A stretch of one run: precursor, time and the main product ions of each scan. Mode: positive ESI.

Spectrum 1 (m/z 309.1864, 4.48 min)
55.055[39], 69.035[3], 83.087[52], 91.056[11], 95.087[4], 97.030[8], 119.051[20], 126.093[49], 138.093[13], 147.046[100], 165.057[4], 166.089[33], 184.099[10], 291.175[33]

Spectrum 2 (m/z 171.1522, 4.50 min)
55.055[31], 69.071[4], 72.046[100], 83.087[33], 89.072[86], 89.941[10], 93.072[4], 100.113[8], 111.082[14], 121.972[4], 125.098[6], 130.969[8], 148.979[8], 171.152[81]

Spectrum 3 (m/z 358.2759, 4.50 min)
78.100[2], 82.094[2], 83.087[4], 86.098[100], 126.094[3], 149.862[3], 191.923[2], 199.184[27], 219.831[3], 227.179[17], 331.093[3], 331.324[3]

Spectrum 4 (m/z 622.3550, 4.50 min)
69.071[9], 85.041[5], 86.098[100], 136.078[20], 177.060[3], 197.084[4], 199.245[3], 208.217[4], 251.107[25], 279.101[13], 300.093[4], 336.842[4], 392.187[7], 578.979[3]

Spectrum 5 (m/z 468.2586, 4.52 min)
81.071[13], 120.083[9], 121.090[14], 147.046[16], 211.126[28], 212.134[11], 225.079[37], 225.143[17], 269.133[20], 270.141[12], 285.164[47], 343.171[17], 344.178[100], 468.256[82]

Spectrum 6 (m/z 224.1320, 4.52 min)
58.066[16], 60.082[7], 73.066[16], 77.040[8], 79.055[26], 91.056[29], 93.071[79], 95.051[7], 113.965[8], 119.051[8], 121.067[22], 126.024[7], 165.057[41], 224.132[100]

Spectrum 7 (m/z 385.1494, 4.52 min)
51.904[2], 81.071[3], 96.082[3], 110.098[4], 120.083[5], 121.091[3], 124.078[20], 136.114[2], 138.094[11], 162.095[3], 162.895[2], 180.105[100], 216.748[2], 303.175[24]

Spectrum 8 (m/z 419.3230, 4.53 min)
57.071[58], 71.087[100], 78.075[3], 85.102[55], 86.098[7], 127.150[6], 149.026[78], 172.994[4]

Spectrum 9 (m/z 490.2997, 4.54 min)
55.964[3], 66.095[3], 72.082[77], 86.098[3], 137.062[100], 147.884[3], 179.073[22], 249.162[5], 250.148[46], 267.174[15], 445.240[34]

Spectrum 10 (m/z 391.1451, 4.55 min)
71.014[8], 79.056[10], 107.051[23], 121.067[21], 135.046[15], 137.062[15], 149.062[56], 151.042[100], 161.062[36], 178.066[21], 179.073[13], 195.068[29], 196.076[16], 203.074[18]

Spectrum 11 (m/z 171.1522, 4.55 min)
55.055[21], 69.071[3], 72.046[100], 72.082[5], 83.087[26], 89.072[84], 89.941[6], 93.071[4], 100.114[8], 111.082[6], 120.147[4], 122.088[3], 125.098[5], 171.152[67]

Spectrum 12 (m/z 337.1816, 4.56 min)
65.038[2], 96.082[4], 123.082[4], 124.078[18], 136.078[58], 164.073[100], 182.084[73], 205.895[3]

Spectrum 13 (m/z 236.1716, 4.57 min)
56.051[40], 86.098[28], 87.101[14], 104.072[100], 105.075[17], 115.095[9], 133.106[17], 134.847[7], 165.014[7], 171.122[20], 236.170[34]

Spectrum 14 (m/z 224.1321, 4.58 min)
58.066[18], 60.082[9], 73.066[9], 77.040[9], 79.055[30], 91.056[33], 93.071[82], 95.051[6], 113.965[6], 119.051[7], 121.067[19], 141.961[6], 165.057[36], 224.131[100]

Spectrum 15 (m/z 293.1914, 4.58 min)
81.071[5], 86.098[27], 103.056[5], 107.052[2], 109.151[2], 120.083[100], 135.149[2], 136.098[2], 146.120[20], 180.105[2], 191.805[2], 288.022[2], 293.191[3]

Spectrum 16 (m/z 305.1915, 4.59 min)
55.055[3], 67.055[4], 83.087[3], 95.087[6], 108.082[6], 110.098[3], 120.083[12], 121.090[8], 124.078[7], 126.093[4], 138.094[15], 166.089[8], 180.105[100], 287.143[3]

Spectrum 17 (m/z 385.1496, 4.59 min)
81.071[4], 96.082[5], 107.051[4], 110.098[3], 120.082[7], 124.078[23], 138.094[6], 158.974[3], 164.074[6], 177.072[4], 180.105[100], 182.084[5], 303.175[25], 308.721[4]

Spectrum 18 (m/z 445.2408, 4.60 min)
72.082[74], 82.020[6], 86.098[13], 107.051[9], 137.062[100], 179.072[8], 250.147[43], 267.174[22], 268.998[6], 445.241[14]

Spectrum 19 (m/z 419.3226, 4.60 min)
57.071[52], 71.087[100], 81.047[3], 85.103[57], 89.019[3], 121.030[4], 149.026[74], 348.202[4]

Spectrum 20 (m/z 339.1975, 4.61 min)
55.055[4], 74.921[3], 77.993[3], 83.087[9], 115.099[3], 126.093[4], 128.032[3], 136.078[64], 152.137[3], 164.073[100], 182.084[64], 233.114[3], 238.902[3]

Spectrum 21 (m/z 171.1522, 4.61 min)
55.055[24], 69.034[4], 69.071[3], 72.046[100], 83.087[31], 89.072[84], 89.941[4], 100.113[8], 107.952[4], 111.082[10], 124.038[4], 125.098[6], 148.979[7], 171.152[56]

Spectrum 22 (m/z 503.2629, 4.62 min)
79.055[5], 86.098[3], 94.067[3], 107.051[55], 108.082[5], 136.078[4], 138.094[62], 154.089[6], 185.086[3], 254.121[4], 260.132[4], 272.132[100], 366.177[14], 397.216[3]

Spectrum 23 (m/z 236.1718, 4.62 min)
56.051[40], 60.048[5], 86.098[25], 87.064[8], 87.101[11], 99.970[6], 104.072[100], 105.075[10], 133.107[10], 135.085[7], 171.122[19], 193.185[6], 223.839[6], 236.171[22]

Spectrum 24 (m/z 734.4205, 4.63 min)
56.051[6], 70.066[100], 74.061[10], 86.098[53], 120.083[9], 142.125[10], 143.120[17], 157.101[6], 187.147[33], 215.142[11], 263.143[15], 356.898[5], 467.061[5], 713.594[5]

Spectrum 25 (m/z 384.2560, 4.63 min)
65.089[3], 80.068[3], 121.021[4], 124.078[4], 136.078[44], 155.087[5], 164.073[100], 180.105[15], 182.084[93], 251.869[4]

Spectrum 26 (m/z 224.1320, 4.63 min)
58.066[16], 60.082[16], 73.066[5], 77.040[7], 79.055[28], 91.056[26], 93.071[75], 95.051[6], 113.965[8], 119.051[6], 121.067[19], 126.024[4], 165.057[26], 224.132[100]

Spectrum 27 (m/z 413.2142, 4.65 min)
55.055[4], 70.066[29], 98.062[39], 114.979[4], 197.087[5], 212.112[4], 272.132[100], 413.212[9]

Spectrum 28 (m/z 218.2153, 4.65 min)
55.993[1], 57.071[5], 70.066[11], 71.087[4], 88.077[15], 102.093[4], 106.088[7], 200.204[8], 218.215[100]

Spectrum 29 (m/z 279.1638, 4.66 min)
57.071[5], 92.051[3], 120.083[2], 121.031[4], 121.042[2], 124.089[5], 149.026[100], 173.053[3], 201.050[12], 204.047[5], 219.061[12]

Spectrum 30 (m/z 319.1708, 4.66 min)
106.067[20], 120.083[4], 124.078[9], 132.083[4], 134.063[7], 135.070[5], 136.077[3], 148.078[100], 166.089[86], 176.074[3], 194.084[25], 273.164[22], 301.159[11], 319.168[3]

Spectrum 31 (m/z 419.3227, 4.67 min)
57.071[56], 71.087[100], 85.103[51], 149.026[65], 151.085[3], 167.036[5], 407.115[4]

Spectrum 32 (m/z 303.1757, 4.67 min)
60.984[4], 79.055[7], 86.098[3], 96.082[4], 96.948[4], 120.083[6], 121.091[5], 124.078[31], 134.099[4], 137.062[10], 138.093[11], 180.105[100], 257.134[5], 303.176[5]

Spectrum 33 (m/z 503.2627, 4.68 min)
79.055[5], 86.098[6], 94.067[10], 107.051[55], 108.083[5], 123.070[6], 136.078[6], 138.094[59], 154.089[11], 200.110[5], 254.121[9], 260.132[8], 272.132[100], 366.176[17]

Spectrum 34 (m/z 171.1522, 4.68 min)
55.055[27], 72.046[100], 83.087[25], 89.072[90], 89.942[8], 100.114[10], 111.082[7], 121.859[5], 125.099[5], 130.969[9], 148.979[5], 171.152[63]

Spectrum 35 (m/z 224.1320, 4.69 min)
58.066[15], 60.082[10], 77.040[7], 79.055[29], 91.056[21], 93.071[81], 95.051[5], 113.965[6], 119.051[8], 121.067[23], 141.961[6], 165.057[38], 200.975[3], 224.132[100]

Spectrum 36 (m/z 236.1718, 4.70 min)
56.051[37], 56.053[6], 59.032[4], 75.101[4], 86.098[16], 87.063[5], 87.101[6], 104.072[100], 105.075[12], 107.054[5], 115.096[4], 133.107[6], 171.122[13], 236.171[28]

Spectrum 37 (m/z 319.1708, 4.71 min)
106.067[19], 108.082[4], 120.083[4], 124.078[7], 132.083[5], 134.062[8], 136.078[4], 148.078[100], 166.089[82], 176.073[5], 194.084[26], 273.164[22], 301.159[11], 319.171[4]

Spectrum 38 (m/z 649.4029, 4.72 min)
55.055[4], 72.082[41], 86.098[100], 91.056[5], 119.051[6], 136.078[68], 143.120[20], 157.135[3], 171.116[12], 203.143[5], 249.164[8], 366.210[4], 461.554[3], 503.091[3]

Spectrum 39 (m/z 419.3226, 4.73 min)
57.071[53], 71.087[100], 85.103[57], 127.151[5], 149.026[76]

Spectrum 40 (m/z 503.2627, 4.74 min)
79.055[10], 94.067[11], 107.051[82], 108.082[6], 136.078[7], 138.094[90], 154.089[16], 168.104[6], 200.110[6], 212.111[5], 254.121[7], 260.133[11], 272.132[100], 366.176[29]

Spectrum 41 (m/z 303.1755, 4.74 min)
79.055[3], 81.071[4], 96.082[6], 106.067[3], 110.098[3], 120.083[10], 121.091[6], 124.078[30], 134.099[3], 137.062[6], 138.093[11], 162.094[3], 180.105[100], 303.176[3]

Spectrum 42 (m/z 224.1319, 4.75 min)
58.066[14], 60.082[10], 77.040[9], 79.055[32], 91.056[26], 93.071[77], 95.051[5], 113.966[8], 119.051[7], 121.067[20], 155.977[5], 159.972[4], 165.057[32], 224.132[100]

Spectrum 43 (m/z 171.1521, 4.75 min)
55.055[25], 72.045[100], 83.087[24], 89.072[87], 89.941[4], 90.063[4], 95.113[4], 96.039[4], 100.113[8], 111.082[7], 130.968[5], 152.815[4], 171.152[73]

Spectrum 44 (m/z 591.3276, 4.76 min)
79.055[9], 81.071[17], 136.078[47], 164.073[23], 180.105[14], 211.126[19], 225.142[22], 270.139[9], 271.147[10], 285.164[29], 343.170[100], 344.178[53], 467.249[9], 591.326[22]

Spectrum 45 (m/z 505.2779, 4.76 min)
55.055[9], 79.055[9], 83.087[11], 107.051[100], 108.082[99], 150.094[33], 168.104[87], 214.126[17], 272.132[9], 274.147[19], 275.180[14], 293.190[13], 399.233[38], 505.278[11]

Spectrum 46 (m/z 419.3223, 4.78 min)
57.071[56], 68.942[3], 71.087[100], 85.102[70], 149.026[71], 159.133[4], 202.116[3], 221.116[4], 250.715[4]

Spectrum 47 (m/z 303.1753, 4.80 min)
81.071[3], 96.082[6], 120.082[10], 121.090[6], 124.078[26], 136.115[5], 138.093[10], 150.094[4], 162.094[4], 180.105[100], 257.133[8], 285.128[13], 299.974[3], 303.173[3]

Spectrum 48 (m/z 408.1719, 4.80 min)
61.029[1], 69.035[9], 77.040[3], 79.055[2], 85.030[1], 95.051[2], 105.035[100], 107.051[40], 127.041[6], 231.068[3], 249.079[2], 267.090[16]

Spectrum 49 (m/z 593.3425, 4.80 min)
55.055[21], 83.087[14], 136.078[22], 164.073[17], 211.126[24], 212.134[19], 225.141[18], 270.140[12], 271.148[12], 285.164[48], 343.170[48], 344.178[100], 468.258[13], 593.342[40]

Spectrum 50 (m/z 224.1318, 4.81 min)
58.066[21], 60.082[11], 77.040[8], 79.055[30], 91.056[23], 93.071[78], 95.051[5], 113.966[6], 119.051[7], 121.066[18], 141.961[6], 165.057[39], 200.976[3], 224.131[100]

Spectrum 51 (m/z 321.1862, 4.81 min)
55.055[30], 83.087[35], 108.082[100], 122.098[4], 126.093[24], 136.078[31], 150.094[68], 168.104[56], 178.089[30], 196.100[15], 275.179[24], 293.191[5], 303.175[22], 321.185[5]

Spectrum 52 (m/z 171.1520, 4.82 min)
55.055[21], 72.046[100], 78.034[4], 83.087[21], 89.072[76], 89.941[4], 93.071[4], 100.113[7], 111.082[4], 130.968[8], 131.878[4], 148.979[5], 153.093[5], 171.152[60]

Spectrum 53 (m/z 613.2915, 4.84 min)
81.071[18], 95.087[15], 105.072[20], 107.087[15], 108.013[13], 126.024[100], 143.087[14], 159.119[17], 167.072[16], 209.135[33], 227.146[15], 319.245[12], 462.272[53], 480.286[21]

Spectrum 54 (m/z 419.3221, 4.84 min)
55.019[4], 57.071[49], 57.938[2], 71.087[100], 76.882[3], 85.102[53], 131.051[6], 149.026[65], 153.020[9], 165.099[3], 202.876[3], 209.084[4], 257.085[18]

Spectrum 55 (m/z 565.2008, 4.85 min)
57.035[16], 69.035[9], 71.050[100], 85.030[90], 103.056[5], 129.057[27], 131.051[12], 147.068[5], 153.020[34], 171.031[4], 195.032[6], 257.084[95], 323.097[4], 367.123[4]

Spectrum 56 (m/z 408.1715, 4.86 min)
69.035[8], 77.040[2], 79.055[3], 81.071[2], 84.991[2], 95.051[2], 97.067[3], 105.035[100], 107.051[36], 127.041[5], 194.034[2], 222.841[2], 231.068[3], 267.090[15]

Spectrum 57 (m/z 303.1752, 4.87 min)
70.881[2], 81.071[4], 96.082[5], 110.099[3], 120.083[8], 121.090[5], 124.077[23], 129.945[3], 137.062[7], 138.093[10], 180.105[100], 190.889[3], 285.129[5], 303.174[3]

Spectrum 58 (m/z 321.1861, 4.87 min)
55.055[26], 83.087[27], 108.082[100], 126.093[22], 134.098[6], 136.078[30], 150.094[61], 168.104[53], 178.089[22], 196.100[11], 233.169[7], 275.179[27], 303.174[17], 321.186[7]

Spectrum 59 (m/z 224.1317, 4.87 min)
58.066[15], 60.082[10], 77.040[6], 79.055[28], 91.056[24], 93.071[70], 95.051[4], 113.965[6], 119.051[8], 121.067[18], 141.961[3], 155.977[2], 165.057[29], 224.131[100]

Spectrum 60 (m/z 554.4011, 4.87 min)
54.923[4], 60.946[4], 70.066[100], 72.082[16], 81.004[4], 86.098[56], 119.910[4], 199.184[18], 227.179[16], 229.158[89], 311.363[5], 354.911[4], 375.423[4], 484.137[5]

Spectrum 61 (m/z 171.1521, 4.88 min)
55.055[27], 72.046[100], 83.087[23], 84.082[3], 89.072[81], 89.941[5], 100.114[7], 111.082[4], 125.098[3], 130.969[3], 146.847[3], 148.978[4], 171.152[68]

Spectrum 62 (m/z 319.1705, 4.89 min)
79.055[9], 81.071[8], 106.067[23], 108.082[10], 120.083[6], 132.083[6], 134.062[10], 136.078[7], 148.078[89], 150.093[8], 166.089[100], 194.084[21], 273.164[20], 301.159[10]

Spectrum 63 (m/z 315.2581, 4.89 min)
67.055[11], 69.071[39], 79.055[19], 81.071[32], 93.072[44], 95.087[22], 97.066[12], 97.103[23], 121.103[52], 131.088[13], 139.114[58], 185.119[19], 203.131[100], 259.194[29]

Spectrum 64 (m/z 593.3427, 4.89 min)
55.055[27], 83.087[23], 121.090[10], 136.077[21], 164.073[14], 211.126[31], 212.134[20], 225.142[14], 269.132[15], 285.164[38], 343.169[48], 344.177[100], 468.255[13], 593.342[51]

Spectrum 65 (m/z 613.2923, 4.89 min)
79.056[17], 81.071[17], 93.071[14], 95.087[13], 105.071[20], 107.087[16], 126.024[100], 131.087[14], 157.104[16], 159.119[13], 209.135[25], 227.146[16], 462.274[44], 480.284[21]

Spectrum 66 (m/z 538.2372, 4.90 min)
57.035[16], 69.034[7], 71.050[68], 79.055[7], 83.050[7], 85.030[69], 97.030[23], 105.035[100], 111.046[8], 127.041[8], 129.057[29], 145.052[8], 267.090[60], 497.247[7]

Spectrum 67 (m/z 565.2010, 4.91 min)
57.035[16], 69.035[9], 71.050[89], 85.030[100], 129.057[24], 131.051[13], 147.068[10], 153.021[36], 257.085[90], 269.085[5], 299.095[8], 358.655[6], 466.537[6], 489.912[5]

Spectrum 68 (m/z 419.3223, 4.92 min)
57.071[53], 71.087[100], 85.102[48], 94.945[3], 112.132[4], 149.026[66], 257.084[4]

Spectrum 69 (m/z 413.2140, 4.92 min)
55.055[14], 83.087[11], 107.051[18], 120.083[9], 124.077[31], 272.132[100], 273.695[8], 288.128[16], 290.935[7], 373.932[7]

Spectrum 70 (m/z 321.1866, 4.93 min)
55.055[21], 83.087[39], 108.082[100], 122.098[8], 126.093[16], 136.078[37], 150.093[75], 168.105[52], 178.089[36], 196.100[10], 258.749[10], 273.064[8], 275.178[31], 303.176[18]

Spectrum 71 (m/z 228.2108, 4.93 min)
72.082[100], 105.936[12], 118.969[15], 145.957[14], 156.141[47], 163.942[15], 183.152[57]

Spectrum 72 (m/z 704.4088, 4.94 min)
56.050[7], 74.061[20], 86.098[100], 99.852[5], 101.072[12], 130.067[15], 132.083[30], 141.105[9], 145.100[26], 159.094[96], 170.064[8], 173.095[15], 182.132[7], 275.250[5]

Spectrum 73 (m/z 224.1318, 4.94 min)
58.066[16], 60.082[7], 72.082[4], 77.040[8], 79.055[30], 91.056[27], 93.071[76], 95.051[8], 113.966[5], 119.051[8], 121.067[21], 141.961[6], 165.057[35], 224.131[100]

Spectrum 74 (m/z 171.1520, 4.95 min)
55.055[24], 56.052[3], 66.907[4], 68.888[3], 72.046[100], 83.087[24], 89.072[92], 89.941[6], 93.071[5], 100.114[10], 115.120[4], 148.979[5], 171.152[86]

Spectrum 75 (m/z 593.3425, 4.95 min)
55.055[29], 83.087[20], 136.078[25], 164.073[19], 211.126[23], 212.133[18], 225.142[14], 270.141[11], 271.148[11], 283.151[10], 285.164[35], 343.170[55], 344.178[100], 593.344[37]

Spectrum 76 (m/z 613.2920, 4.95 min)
95.087[14], 105.071[17], 107.087[16], 108.013[13], 119.087[13], 126.024[100], 145.104[14], 157.104[16], 159.119[20], 209.136[26], 337.257[13], 462.274[55], 480.285[29], 498.294[15]

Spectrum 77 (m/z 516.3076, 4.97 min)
67.055[11], 81.071[11], 95.087[11], 105.072[16], 107.087[8], 108.013[17], 126.024[100], 130.052[8], 137.062[7], 159.120[12], 161.135[8], 226.934[8], 337.259[8], 462.275[9]

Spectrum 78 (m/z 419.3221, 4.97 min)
55.019[4], 57.071[57], 65.040[3], 71.087[100], 85.030[3], 85.102[60], 121.030[4], 142.152[3], 149.026[78], 181.052[5], 195.049[4]

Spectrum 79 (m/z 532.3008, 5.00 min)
55.055[10], 67.055[8], 95.087[8], 105.072[9], 108.013[14], 126.024[100], 133.103[9], 143.087[8], 145.104[8], 183.121[7], 208.067[14], 335.241[14], 460.258[16], 478.268[25]

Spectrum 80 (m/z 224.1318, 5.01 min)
58.066[20], 60.082[9], 77.040[7], 79.055[29], 91.056[29], 93.071[76], 95.050[6], 113.965[6], 119.051[8], 121.067[21], 141.960[5], 155.977[3], 165.057[34], 224.131[100]

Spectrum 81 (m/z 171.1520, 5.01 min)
55.053[3], 55.055[20], 72.045[100], 83.087[23], 89.072[72], 89.941[4], 100.113[7], 107.087[5], 111.082[5], 119.966[3], 130.967[4], 149.830[3], 171.152[70]

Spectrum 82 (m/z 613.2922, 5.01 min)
79.055[14], 81.071[17], 95.087[14], 105.072[16], 107.087[15], 119.087[16], 126.024[100], 157.104[17], 159.119[18], 209.135[22], 337.258[14], 462.274[50], 480.285[27], 498.297[16]

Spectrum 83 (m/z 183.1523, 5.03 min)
55.055[2], 56.943[3], 57.071[15], 72.082[100], 72.938[2], 85.066[2], 95.087[1], 97.970[2], 100.077[4], 113.965[13], 123.082[1], 131.976[1], 141.961[2], 156.141[6]

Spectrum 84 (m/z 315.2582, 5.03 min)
55.055[12], 69.071[36], 79.055[16], 81.071[35], 93.071[38], 95.087[16], 97.066[16], 97.103[14], 107.087[15], 121.103[71], 139.114[67], 185.120[12], 203.131[100], 259.195[34]

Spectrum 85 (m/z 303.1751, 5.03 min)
79.055[5], 81.071[6], 96.082[6], 120.083[11], 121.091[8], 124.078[28], 137.062[5], 138.094[11], 148.845[3], 162.095[4], 180.105[100]

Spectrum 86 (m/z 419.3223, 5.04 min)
57.071[53], 71.087[100], 85.102[53], 109.903[4], 149.026[79], 167.072[4], 195.000[4], 352.827[4]

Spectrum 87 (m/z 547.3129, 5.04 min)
67.055[13], 81.071[15], 93.071[24], 95.087[24], 105.072[16], 107.087[15], 108.013[11], 109.103[11], 119.087[12], 126.024[100], 133.103[11], 145.103[10], 387.259[23], 512.274[35]

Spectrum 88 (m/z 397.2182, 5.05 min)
55.055[22], 83.087[23], 126.093[12], 198.094[4], 212.111[8], 272.132[100], 345.752[5], 397.219[6]

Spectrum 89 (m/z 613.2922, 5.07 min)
81.071[14], 95.087[13], 105.071[21], 119.088[13], 126.024[100], 145.104[13], 157.103[18], 159.119[19], 209.136[25], 319.247[13], 337.256[16], 462.274[57], 480.285[22], 498.295[14]

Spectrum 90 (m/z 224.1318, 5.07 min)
58.066[14], 60.082[10], 77.040[9], 79.055[30], 91.056[26], 93.071[70], 95.051[5], 113.966[6], 119.051[10], 121.067[25], 141.961[5], 155.977[5], 165.057[35], 224.132[100]

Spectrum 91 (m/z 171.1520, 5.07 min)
51.917[2], 55.055[17], 69.898[3], 72.045[100], 83.087[26], 89.072[73], 100.113[7], 103.891[4], 107.088[3], 127.170[4], 171.152[63]

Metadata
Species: Mus musculus
Mass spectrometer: Q Exactive
Study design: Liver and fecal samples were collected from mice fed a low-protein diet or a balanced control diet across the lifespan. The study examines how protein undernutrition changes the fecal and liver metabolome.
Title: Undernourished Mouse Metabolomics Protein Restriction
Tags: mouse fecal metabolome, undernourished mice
